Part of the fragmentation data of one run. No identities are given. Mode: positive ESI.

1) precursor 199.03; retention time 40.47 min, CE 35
78.98 / 18; 81.03 / 5; 82.84 / 10; 93.11 / 29; 95.04 / 7; 95.86 / 8; 98.44 / 8; 100.04 / 15; 107.91 / 5; 111.03 / 15; 140.15 / 15; 157.94 / 100; 181.18 / 42; 183.98 / 13

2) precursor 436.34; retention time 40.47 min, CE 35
390.47 / 6; 391.09 / 100

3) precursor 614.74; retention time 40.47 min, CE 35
194.00 / 100; 352.96 / 92; 479.30 / 34; 512.44 / 25; 527.14 / 47

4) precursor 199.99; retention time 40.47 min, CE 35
158.87 / 100; 177.05 / 15; 181.94 / 22

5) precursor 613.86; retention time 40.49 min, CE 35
296.15 / 30; 515.95 / 100; 524.33 / 31

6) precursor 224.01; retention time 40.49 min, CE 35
182.90 / 100; 193.28 / 5; 196.19 / 8; 200.81 / 7; 207.18 / 42

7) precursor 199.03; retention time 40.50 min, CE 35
72.00 / 3; 82.96 / 41; 92.97 / 3; 96.98 / 17; 107.27 / 3; 111.19 / 6; 111.88 / 7; 113.19 / 6; 121.05 / 7; 129.17 / 12; 139.19 / 10; 140.03 / 7; 157.94 / 100; 164.12 / 10; 179.31 / 4; 181.06 / 42

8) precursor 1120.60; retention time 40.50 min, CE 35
1017.02 / 100

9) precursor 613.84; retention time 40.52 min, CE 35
220.74 / 100

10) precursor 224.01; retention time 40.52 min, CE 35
182.88 / 100; 200.67 / 8; 207.01 / 40

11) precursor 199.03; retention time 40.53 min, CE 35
82.85 / 56; 83.69 / 10; 92.88 / 26; 94.88 / 12; 99.10 / 13; 107.79 / 10; 114.01 / 49; 114.94 / 33; 120.74 / 34; 124.03 / 14; 125.31 / 8; 139.08 / 29; 139.88 / 10; 157.70 / 100; 163.27 / 13; 164.05 / 6; 180.99 / 41; 187.72 / 17

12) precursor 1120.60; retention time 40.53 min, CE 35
437.58 / 100

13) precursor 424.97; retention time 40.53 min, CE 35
230.80 / 14; 392.93 / 13; 397.15 / 10; 407.11 / 100

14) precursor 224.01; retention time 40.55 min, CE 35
182.80 / 100; 203.12 / 18; 206.20 / 13; 207.20 / 62

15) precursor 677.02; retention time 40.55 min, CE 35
574.33 / 39; 627.59 / 100; 658.47 / 54

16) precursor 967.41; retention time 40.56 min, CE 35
341.98 / 88; 371.06 / 100; 842.07 / 41; 943.64 / 53

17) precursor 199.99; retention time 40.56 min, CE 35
99.94 / 4; 125.04 / 5; 129.03 / 3; 158.87 / 100; 163.90 / 2; 176.36 / 4

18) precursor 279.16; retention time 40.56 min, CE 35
112.61 / 4; 149.01 / 29; 167.05 / 6; 182.90 / 4; 189.23 / 2; 204.88 / 100; 233.25 / 12; 236.83 / 2

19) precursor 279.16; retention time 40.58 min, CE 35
137.27 / 8; 147.27 / 15; 149.10 / 12; 166.83 / 9; 204.00 / 8; 204.93 / 100; 260.75 / 19

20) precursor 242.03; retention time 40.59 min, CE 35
134.06 / 13; 154.89 / 17; 183.77 / 31; 196.19 / 19; 200.82 / 100; 225.14 / 13

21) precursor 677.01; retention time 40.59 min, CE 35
267.76 / 28; 489.25 / 60; 521.59 / 22; 523.75 / 20; 590.11 / 24; 659.16 / 97; 664.54 / 100

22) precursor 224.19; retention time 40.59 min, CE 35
93.08 / 5; 145.30 / 2; 154.10 / 5; 182.99 / 100; 192.86 / 2; 200.48 / 4; 201.15 / 6; 205.84 / 7; 207.08 / 68

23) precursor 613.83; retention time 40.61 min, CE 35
473.20 / 70; 483.29 / 100; 567.04 / 92

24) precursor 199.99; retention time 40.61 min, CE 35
71.76 / 21; 83.08 / 9; 136.21 / 38; 158.27 / 20; 158.91 / 100; 170.59 / 32; 181.18 / 20

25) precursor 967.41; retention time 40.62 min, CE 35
290.08 / 38; 946.83 / 100

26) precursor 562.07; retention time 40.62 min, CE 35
233.35 / 100; 246.36 / 38; 497.12 / 42; 526.19 / 25; 543.42 / 66; 545.53 / 48

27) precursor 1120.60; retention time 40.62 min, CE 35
494.86 / 16; 699.40 / 12; 788.20 / 11; 890.21 / 9; 930.10 / 3; 990.72 / 6; 1105.38 / 100; 1112.75 / 11

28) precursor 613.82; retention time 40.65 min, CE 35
466.81 / 35; 478.99 / 27; 530.71 / 100; 552.42 / 19; 555.48 / 20

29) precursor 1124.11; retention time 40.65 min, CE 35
1067.36 / 100

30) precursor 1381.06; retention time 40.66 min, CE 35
609.65 / 23; 745.00 / 26; 847.06 / 32; 951.76 / 100; 1209.63 / 64; 1358.51 / 19

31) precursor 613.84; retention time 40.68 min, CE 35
328.68 / 25; 555.40 / 40; 594.39 / 100; 597.43 / 31

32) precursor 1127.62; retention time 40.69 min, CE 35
669.94 / 100

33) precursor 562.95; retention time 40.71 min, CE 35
421.41 / 31; 473.38 / 89; 517.66 / 60; 527.31 / 62; 544.40 / 43; 546.01 / 41; 552.24 / 100; 562.99 / 29

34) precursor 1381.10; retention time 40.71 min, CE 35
1081.84 / 100; 1174.62 / 77; 1181.13 / 30

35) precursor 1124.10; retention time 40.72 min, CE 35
307.43 / 59; 872.66 / 90; 1106.58 / 100

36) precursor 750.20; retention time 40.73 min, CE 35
381.06 / 100; 705.68 / 66; 715.19 / 28

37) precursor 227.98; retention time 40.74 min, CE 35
169.85 / 6; 186.89 / 100; 210.06 / 4

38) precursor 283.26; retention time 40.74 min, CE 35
89.14 / 19; 135.21 / 14; 168.95 / 7; 177.11 / 65; 189.15 / 6; 199.28 / 26; 239.09 / 11; 242.02 / 43; 247.11 / 46; 265.25 / 100

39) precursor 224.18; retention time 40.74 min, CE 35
178.05 / 10; 182.95 / 100; 192.94 / 7; 200.85 / 8; 203.00 / 9; 205.74 / 2; 207.14 / 69; 208.10 / 6; 209.25 / 3

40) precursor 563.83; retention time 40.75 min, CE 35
359.52 / 17; 437.08 / 25; 453.38 / 43; 506.93 / 36; 517.28 / 43; 522.83 / 100; 540.57 / 55

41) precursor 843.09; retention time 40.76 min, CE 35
296.49 / 20; 820.71 / 100

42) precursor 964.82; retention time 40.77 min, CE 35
623.32 / 35; 910.23 / 100

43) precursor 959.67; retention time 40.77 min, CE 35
718.26 / 100; 905.62 / 70; 918.22 / 67

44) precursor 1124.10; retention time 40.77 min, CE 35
619.45 / 81; 892.27 / 84; 927.26 / 100

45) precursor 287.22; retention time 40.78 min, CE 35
98.96 / 95; 224.13 / 20; 236.27 / 20; 246.10 / 45; 269.32 / 100

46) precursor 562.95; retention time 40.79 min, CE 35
231.78 / 16; 287.42 / 27; 331.41 / 46; 337.11 / 32; 358.12 / 24; 503.62 / 49; 516.79 / 32; 521.00 / 86; 522.19 / 26; 524.27 / 24; 526.40 / 54; 527.26 / 28; 534.26 / 77; 536.77 / 57; 544.88 / 87; 554.24 / 100

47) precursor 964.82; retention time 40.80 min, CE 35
940.69 / 100; 941.75 / 50

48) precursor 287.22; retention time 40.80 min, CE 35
80.29 / 20; 91.13 / 22; 172.20 / 75; 177.05 / 70; 205.40 / 20; 241.00 / 70; 245.10 / 100; 245.74 / 16; 257.17 / 33

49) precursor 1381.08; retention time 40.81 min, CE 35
800.85 / 100

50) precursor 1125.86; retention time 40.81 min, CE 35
315.32 / 3; 924.06 / 5; 1061.55 / 100

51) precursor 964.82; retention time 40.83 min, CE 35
318.75 / 100; 356.80 / 55

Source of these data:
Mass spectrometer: LTQ-FT (Thermo Fisher Scientific)
Sample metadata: blank injection
Study: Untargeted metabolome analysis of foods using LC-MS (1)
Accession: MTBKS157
